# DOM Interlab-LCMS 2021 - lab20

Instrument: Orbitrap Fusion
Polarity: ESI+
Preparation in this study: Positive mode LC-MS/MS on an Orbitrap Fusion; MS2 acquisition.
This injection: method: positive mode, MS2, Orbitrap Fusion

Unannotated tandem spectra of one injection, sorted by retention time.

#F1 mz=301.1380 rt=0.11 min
|Mass|intensity|
|---|---|
|143.036|49|
|148.020|138|
|148.025|163|
|148.030|145|
|148.036|402|
|148.041|146|
|148.047|165|
|148.052|97|
|148.057|102|
|152.159|55|
|160.967|75|
|175.003|105|
|194.856|91|
|208.942|88|
|213.165|102|
|226.891|115|
|241.104|82|
|241.119|136|
|254.885|212|
|255.843|91|
|266.917|110|
|301.138|999|

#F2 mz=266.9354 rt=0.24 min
|Mass|intensity|
|---|---|
|139.005|15|
|141.021|121|
|147.079|11|
|148.035|24|
|156.888|14|
|157.015|12|
|159.031|167|
|167.000|52|
|174.898|37|
|177.041|23|
|185.010|410|
|192.909|107|
|202.893|57|
|203.020|999|
|208.026|18|
|210.919|82|
|220.903|305|
|221.031|314|
|226.036|70|
|238.914|72|
|243.919|21|
|244.046|12|

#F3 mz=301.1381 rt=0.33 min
|Mass|intensity|
|---|---|
|127.073|50|
|148.021|155|
|148.026|195|
|148.031|176|
|148.037|396|
|148.042|195|
|148.048|193|
|183.935|106|
|191.141|108|
|191.177|111|
|236.874|251|
|244.920|117|
|254.885|160|
|255.157|112|
|257.044|145|
|259.917|117|
|283.061|115|
|291.710|110|
|294.707|111|
|301.138|999|

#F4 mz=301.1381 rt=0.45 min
|Mass|intensity|
|---|---|
|148.019|128|
|148.025|189|
|148.030|207|
|148.035|534|
|148.041|205|
|148.047|229|
|148.052|133|
|148.057|116|
|149.058|71|
|159.801|72|
|173.130|135|
|177.052|114|
|185.996|68|
|203.019|115|
|208.881|145|
|223.008|114|
|226.890|142|
|236.874|232|
|236.918|162|
|254.885|247|
|266.919|125|
|301.138|999|

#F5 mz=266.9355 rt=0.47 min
|Mass|intensity|
|---|---|
|139.005|15|
|141.021|115|
|148.032|12|
|148.038|18|
|148.043|13|
|159.031|167|
|161.094|12|
|166.999|37|
|174.898|24|
|177.041|21|
|185.010|402|
|192.909|95|
|202.893|41|
|203.020|999|
|207.099|12|
|208.026|15|
|210.919|71|
|220.903|234|
|221.031|335|
|226.036|82|
|238.914|49|
|243.920|12|

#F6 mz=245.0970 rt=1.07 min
|Mass|intensity|
|---|---|
|125.058|19|
|125.069|19|
|126.054|24|
|126.090|18|
|128.069|24|
|135.115|39|
|140.069|24|
|144.064|31|
|149.131|28|
|171.074|18|
|179.970|19|
|185.043|25|
|185.090|35|
|186.098|22|
|195.074|23|
|196.058|34|
|203.020|21|
|204.024|47|
|213.085|29|
|227.103|21|
|231.157|26|
|245.097|999|

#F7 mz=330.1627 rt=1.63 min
|Mass|intensity|
|---|---|
|130.085|58|
|138.053|55|
|144.064|66|
|152.069|53|
|178.048|66|
|179.032|70|
|182.079|50|
|187.105|999|
|193.095|51|
|196.058|69|
|201.085|74|
|206.042|58|
|213.121|225|
|215.100|146|
|230.114|55|
|238.068|90|
|241.115|88|
|294.130|54|
|312.103|65|
|312.140|104|
|313.136|79|
|330.166|588|

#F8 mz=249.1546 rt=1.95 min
|Mass|intensity|
|---|---|
|157.067|6|
|175.084|6|
|176.105|7|
|186.125|10|
|188.092|8|
|188.141|9|
|189.063|10|
|189.100|32|
|202.120|6|
|203.079|6|
|203.115|54|
|204.100|7|
|205.131|24|
|208.130|10|
|214.120|20|
|217.095|55|
|221.089|6|
|231.073|20|
|231.110|67|
|231.146|148|
|232.093|6|
|249.154|999|

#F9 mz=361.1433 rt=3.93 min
|Mass|intensity|
|---|---|
|148.033|16|
|148.040|15|
|178.048|17|
|185.094|15|
|227.104|21|
|241.118|18|
|255.097|20|
|255.135|15|
|269.114|15|
|273.108|16|
|283.092|17|
|297.146|15|
|301.115|19|
|315.117|17|
|315.156|17|
|320.111|14|
|320.145|16|
|329.109|35|
|329.148|26|
|343.124|27|
|343.151|27|
|361.142|999|

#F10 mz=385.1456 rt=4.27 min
|Mass|intensity|
|---|---|
|201.089|426|
|215.104|373|
|219.099|396|
|227.100|509|
|229.083|515|
|233.078|432|
|243.099|485|
|247.094|661|
|257.078|385|
|261.109|632|
|275.088|560|
|275.124|394|
|279.119|360|
|289.104|836|
|293.097|412|
|307.114|795|
|317.098|454|
|321.128|385|
|335.107|635|
|349.124|367|
|367.131|510|
|385.140|999|

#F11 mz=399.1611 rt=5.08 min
|Mass|intensity|
|---|---|
|215.104|505|
|229.083|477|
|233.114|484|
|243.099|739|
|247.094|515|
|261.109|891|
|271.093|534|
|275.088|520|
|275.124|520|
|289.103|807|
|303.119|935|
|307.113|610|
|317.098|538|
|321.094|464|
|321.129|999|
|331.114|528|
|335.108|472|
|349.124|873|
|367.043|514|
|367.133|564|
|381.148|502|
|399.157|764|

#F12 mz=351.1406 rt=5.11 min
|Mass|intensity|
|---|---|
|185.094|188|
|199.109|165|
|203.104|218|
|213.088|247|
|217.120|193|
|227.104|225|
|231.099|286|
|245.088|269|
|245.114|284|
|259.092|237|
|273.108|377|
|273.145|195|
|287.124|163|
|291.114|263|
|291.131|207|
|301.103|197|
|305.134|209|
|310.123|261|
|319.112|228|
|333.128|301|
|333.163|219|
|351.137|999|

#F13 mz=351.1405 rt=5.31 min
|Mass|intensity|
|---|---|
|185.094|118|
|189.089|121|
|199.109|116|
|203.104|152|
|213.089|163|
|217.083|115|
|217.120|130|
|227.104|131|
|231.099|191|
|245.114|222|
|259.093|199|
|259.130|124|
|273.109|276|
|273.145|153|
|291.118|241|
|301.102|117|
|301.140|121|
|305.134|128|
|319.114|174|
|333.129|202|
|333.165|161|
|351.137|999|

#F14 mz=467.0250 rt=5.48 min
|Mass|intensity|
|---|---|
|141.053|633|
|218.955|794|
|311.124|430|
|329.135|469|
|339.118|346|
|343.113|417|
|343.150|411|
|357.129|579|
|371.144|505|
|375.138|390|
|389.119|498|
|389.155|636|
|399.140|343|
|403.135|434|
|417.114|376|
|417.150|785|
|435.124|622|
|435.163|617|
|449.014|412|
|449.138|327|
|449.177|537|
|467.024|999|

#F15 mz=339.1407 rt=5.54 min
|Mass|intensity|
|---|---|
|159.079|228|
|173.094|278|
|187.073|217|
|191.104|230|
|201.089|377|
|205.083|224|
|205.120|194|
|215.104|257|
|219.099|351|
|229.083|279|
|233.114|357|
|243.099|208|
|247.093|375|
|261.109|456|
|261.145|192|
|279.118|394|
|289.104|287|
|293.135|228|
|307.112|341|
|321.129|248|
|321.165|255|
|339.137|999|

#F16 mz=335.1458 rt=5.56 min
|Mass|intensity|
|---|---|
|169.099|110|
|173.094|145|
|187.109|181|
|197.094|145|
|201.089|158|
|211.109|123|
|215.104|281|
|229.083|137|
|229.120|265|
|243.098|246|
|243.135|174|
|257.114|260|
|261.108|125|
|271.130|141|
|275.088|115|
|275.124|287|
|285.108|132|
|289.140|197|
|303.116|180|
|317.134|221|
|317.170|188|
|335.143|999|

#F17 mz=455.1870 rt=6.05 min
|Mass|intensity|
|---|---|
|257.114|369|
|285.109|456|
|299.124|508|
|303.119|416|
|313.104|351|
|317.134|579|
|327.119|459|
|331.113|419|
|331.150|462|
|345.129|815|
|359.145|600|
|363.140|571|
|373.124|466|
|377.155|729|
|387.139|388|
|391.134|477|
|395.164|319|
|405.150|813|
|423.124|359|
|423.160|589|
|437.175|477|
|455.181|999|

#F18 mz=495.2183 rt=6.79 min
|Mass|intensity|
|---|---|
|357.130|158|
|357.165|181|
|367.150|181|
|371.145|206|
|385.124|198|
|385.160|249|
|399.176|247|
|403.135|166|
|403.171|212|
|413.155|176|
|417.150|192|
|417.187|257|
|427.170|171|
|431.165|186|
|435.160|206|
|445.145|169|
|445.181|317|
|459.197|176|
|463.155|299|
|463.191|308|
|477.207|243|
|495.215|999|

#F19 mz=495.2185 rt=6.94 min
|Mass|intensity|
|---|---|
|325.140|141|
|339.156|178|
|343.150|138|
|357.166|153|
|367.150|170|
|371.145|149|
|385.124|128|
|385.160|267|
|399.176|172|
|403.136|137|
|403.171|227|
|413.155|154|
|417.151|170|
|417.186|282|
|427.171|174|
|431.166|207|
|435.160|160|
|445.181|311|
|463.154|263|
|463.191|279|
|477.206|232|
|495.215|999|

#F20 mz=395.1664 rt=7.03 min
|Mass|intensity|
|---|---|
|215.104|158|
|229.120|155|
|243.099|139|
|257.114|231|
|271.130|149|
|275.125|177|
|285.109|204|
|285.146|125|
|289.140|142|
|299.161|112|
|303.119|223|
|317.135|251|
|317.171|140|
|331.113|133|
|335.145|191|
|345.130|174|
|345.166|184|
|363.139|270|
|363.176|143|
|377.154|160|
|377.191|132|
|395.163|999|

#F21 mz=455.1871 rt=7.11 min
|Mass|intensity|
|---|---|
|257.114|562|
|285.109|666|
|299.125|514|
|303.119|689|
|313.104|527|
|317.135|709|
|327.119|476|
|331.114|688|
|331.150|468|
|345.129|974|
|345.165|487|
|359.144|535|
|363.139|854|
|373.124|489|
|373.160|505|
|377.154|834|
|391.135|722|
|395.166|501|
|405.150|736|
|405.187|539|
|423.161|999|
|455.190|811|

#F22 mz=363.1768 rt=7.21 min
|Mass|intensity|
|---|---|
|211.109|123|
|215.104|141|
|225.125|157|
|229.119|167|
|243.099|159|
|243.135|200|
|253.119|135|
|257.114|161|
|257.150|192|
|267.135|120|
|271.129|224|
|285.109|125|
|285.145|294|
|299.160|141|
|303.119|154|
|303.155|278|
|313.139|197|
|317.171|260|
|331.112|169|
|331.149|315|
|345.165|302|
|363.174|999|

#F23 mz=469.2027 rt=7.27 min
|Mass|intensity|
|---|---|
|257.114|370|
|271.130|406|
|285.109|382|
|299.125|646|
|303.119|410|
|313.140|434|
|317.135|590|
|327.120|505|
|331.150|610|
|341.135|437|
|345.129|643|
|359.145|999|
|363.139|394|
|377.154|707|
|387.140|561|
|391.171|707|
|401.155|409|
|405.150|707|
|419.166|856|
|437.176|942|
|451.193|407|
|469.206|812|

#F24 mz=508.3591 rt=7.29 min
|Mass|intensity|
|---|---|
|398.163|13|
|413.156|8|
|430.186|7|
|441.185|14|
|444.163|7|
|448.159|8|
|448.198|7|
|458.182|9|
|458.218|10|
|459.160|15|
|459.196|10|
|467.155|7|
|473.175|9|
|473.212|15|
|473.247|7|
|476.154|9|
|476.191|26|
|476.227|9|
|490.243|9|
|491.185|10|
|491.223|17|
|508.358|999|

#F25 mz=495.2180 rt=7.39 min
|Mass|intensity|
|---|---|
|325.140|110|
|339.155|94|
|343.151|96|
|353.135|115|
|357.166|112|
|367.150|103|
|371.145|127|
|371.181|97|
|385.161|231|
|399.176|106|
|403.135|105|
|403.171|188|
|413.155|110|
|417.186|185|
|431.166|145|
|435.197|100|
|445.181|229|
|445.217|92|
|463.154|144|
|463.192|251|
|477.207|187|
|495.216|999|

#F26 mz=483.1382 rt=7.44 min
|Mass|intensity|
|---|---|
|133.100|61|
|147.115|66|
|269.153|70|
|289.212|105|
|313.139|56|
|327.155|54|
|341.134|64|
|345.165|62|
|355.150|58|
|359.144|61|
|373.124|55|
|373.161|102|
|391.134|63|
|391.170|66|
|401.156|66|
|405.185|75|
|419.166|75|
|423.161|57|
|433.182|100|
|451.156|69|
|451.192|105|
|483.138|999|

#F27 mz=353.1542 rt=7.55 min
|Mass|intensity|
|---|---|
|173.094|69|
|187.109|59|
|191.104|50|
|201.089|69|
|205.120|51|
|215.104|100|
|219.099|68|
|229.119|51|
|233.115|96|
|243.099|67|
|247.130|66|
|261.109|104|
|261.145|59|
|275.125|82|
|275.161|67|
|293.134|80|
|303.119|59|
|303.156|82|
|321.129|86|
|321.165|66|
|335.181|52|
|353.153|999|

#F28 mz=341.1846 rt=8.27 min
|Mass|intensity|
|---|---|
|121.100|213|
|133.100|228|
|135.115|207|
|145.099|322|
|147.079|245|
|159.115|210|
|161.094|283|
|163.110|316|
|165.089|296|
|175.110|207|
|207.099|235|
|231.135|213|
|249.109|211|
|263.161|235|
|273.182|405|
|291.156|235|
|291.192|205|
|300.117|203|
|305.207|242|
|309.166|260|
|323.182|192|
|341.188|999|

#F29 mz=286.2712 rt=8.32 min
|Mass|intensity|
|---|---|
|268.260|999|
|286.271|391|

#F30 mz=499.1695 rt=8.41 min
|Mass|intensity|
|---|---|
|121.100|91|
|133.100|86|
|148.034|90|
|149.094|132|
|283.130|82|
|291.228|239|
|293.244|133|
|315.120|83|
|315.155|82|
|323.254|237|
|339.230|165|
|343.149|131|
|357.166|95|
|375.174|133|
|417.188|124|
|435.167|91|
|435.198|96|
|458.182|89|
|458.213|93|
|467.144|82|
|481.255|111|
|499.170|999|

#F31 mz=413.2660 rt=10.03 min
|Mass|intensity|
|---|---|
|209.113|8|
|318.250|14|
|319.257|217|
|321.236|5|
|331.223|9|
|335.252|12|
|349.267|412|
|413.265|999|

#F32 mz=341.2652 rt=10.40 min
|Mass|intensity|
|---|---|
|121.100|58|
|123.115|52|
|125.095|143|
|127.110|413|
|133.100|126|
|135.079|195|
|135.115|61|
|149.094|61|
|151.110|113|
|165.125|70|
|167.105|57|
|179.141|228|
|183.136|125|
|193.156|55|
|203.125|111|
|259.203|85|
|273.182|59|
|277.213|544|
|291.228|204|
|305.207|54|
|309.239|409|
|341.262|999|

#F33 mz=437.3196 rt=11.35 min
|Mass|intensity|
|---|---|
|123.116|6|
|157.932|6|
|195.120|13|
|196.122|8|
|220.010|8|
|279.191|7|
|291.757|8|
|351.878|7|
|356.438|7|
|363.282|14|
|373.270|7|
|378.911|7|
|392.340|10|
|405.294|9|
|435.190|7|
|437.319|999|

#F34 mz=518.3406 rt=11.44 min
|Mass|intensity|
|---|---|
|139.110|7|
|157.084|7|
|164.832|5|
|165.125|17|
|187.130|7|
|199.130|5|
|251.196|6|
|279.228|7|
|297.239|7|
|311.255|8|
|325.268|8|
|378.956|6|
|381.154|6|
|427.157|6|
|444.242|7|
|469.345|6|
|477.287|7|
|477.324|8|
|480.111|6|
|486.314|16|
|486.355|7|
|518.339|999|

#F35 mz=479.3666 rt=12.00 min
|Mass|intensity|
|---|---|
|148.022|34|
|148.028|41|
|148.034|76|
|148.041|46|
|148.047|46|
|148.053|31|
|167.215|11|
|249.205|21|
|251.819|18|
|276.091|21|
|278.257|17|
|311.122|23|
|314.062|19|
|343.127|229|
|384.152|40|
|386.340|21|
|410.268|43|
|411.113|49|
|415.245|21|
|439.178|19|
|451.751|18|
|479.365|999|

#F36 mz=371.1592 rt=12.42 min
|Mass|intensity|
|---|---|
|120.912|64|
|153.089|75|
|169.801|138|
|203.213|131|
|311.122|193|
|324.056|137|
|335.178|129|
|362.135|129|
|371.159|999|

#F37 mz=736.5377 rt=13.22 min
|Mass|intensity|
|---|---|
|263.905|60|
|264.141|72|
|294.725|109|
|315.060|105|
|326.748|107|
|347.316|90|
|434.842|113|
|439.197|448|
|495.261|999|
|551.323|782|
|575.344|100|
|607.384|694|
|626.760|117|
|663.445|918|
|698.964|105|
|704.493|102|

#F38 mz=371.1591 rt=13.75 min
|Mass|intensity|
|---|---|
|128.844|47|
|139.185|50|
|154.951|60|
|155.881|52|
|234.925|122|
|238.203|108|
|286.863|120|
|292.829|97|
|304.720|117|
|309.964|107|
|323.681|112|
|326.316|106|
|371.159|999|

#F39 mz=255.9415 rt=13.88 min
|Mass|intensity|
|---|---|
|125.985|140|
|132.901|507|
|143.995|100|
|158.926|734|
|173.927|83|
|176.936|811|
|186.920|139|
|194.947|194|
|199.952|561|
|204.908|130|
|204.931|461|
|214.915|162|
|215.122|71|
|217.963|140|
|222.941|129|
|227.926|119|
|227.946|490|
|232.925|802|
|240.978|89|
|245.956|105|
|250.936|304|
|255.941|999|

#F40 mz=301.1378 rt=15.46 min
|Mass|intensity|
|---|---|
|138.977|60|
|141.918|60|
|152.932|75|
|181.083|106|
|185.846|57|
|203.020|58|
|209.078|122|
|236.918|129|
|244.922|99|
|245.197|105|
|246.070|100|
|301.138|999|

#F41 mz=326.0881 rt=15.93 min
|Mass|intensity|
|---|---|
|141.021|46|
|159.031|65|
|167.000|42|
|185.010|284|
|203.020|391|
|204.983|11|
|208.025|17|
|221.030|63|
|239.056|126|
|251.896|11|
|257.066|385|
|275.077|33|
|280.082|11|
|282.950|10|
|285.061|999|
|303.030|11|
|303.071|561|
|317.120|11|
|326.087|51|

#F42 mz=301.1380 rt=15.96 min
|Mass|intensity|
|---|---|
|123.115|49|
|140.849|93|
|148.013|49|
|148.025|146|
|148.030|133|
|148.035|361|
|148.041|169|
|148.046|136|
|148.052|163|
|148.057|113|
|167.855|55|
|177.088|96|
|177.214|53|
|180.872|96|
|213.123|63|
|226.891|92|
|241.104|86|
|244.921|77|
|272.921|91|
|273.145|99|
|295.911|91|
|301.138|999|

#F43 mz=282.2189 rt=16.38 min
|Mass|intensity|
|---|---|
|121.998|7|
|134.095|119|
|135.961|14|
|181.954|8|
|210.125|18|
|211.131|37|
|222.110|17|
|235.740|15|
|254.885|15|
|259.060|15|
|259.080|18|
|261.862|14|
|282.218|999|

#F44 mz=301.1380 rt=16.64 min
|Mass|intensity|
|---|---|
|125.895|51|
|135.079|52|
|148.018|114|
|148.028|205|
|148.033|305|
|148.040|189|
|148.045|218|
|148.050|112|
|148.075|51|
|155.112|84|
|155.117|67|
|162.134|53|
|163.074|100|
|191.176|82|
|199.007|96|
|201.126|83|
|205.217|85|
|254.885|104|
|256.292|91|
|283.168|120|
|301.138|999|

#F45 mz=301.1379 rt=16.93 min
|Mass|intensity|
|---|---|
|121.063|48|
|128.935|83|
|133.100|120|
|136.114|53|
|148.024|191|
|148.029|169|
|148.035|407|
|148.041|172|
|148.046|180|
|149.058|113|
|159.114|100|
|167.199|99|
|203.019|112|
|241.083|138|
|283.313|110|
|301.138|999|
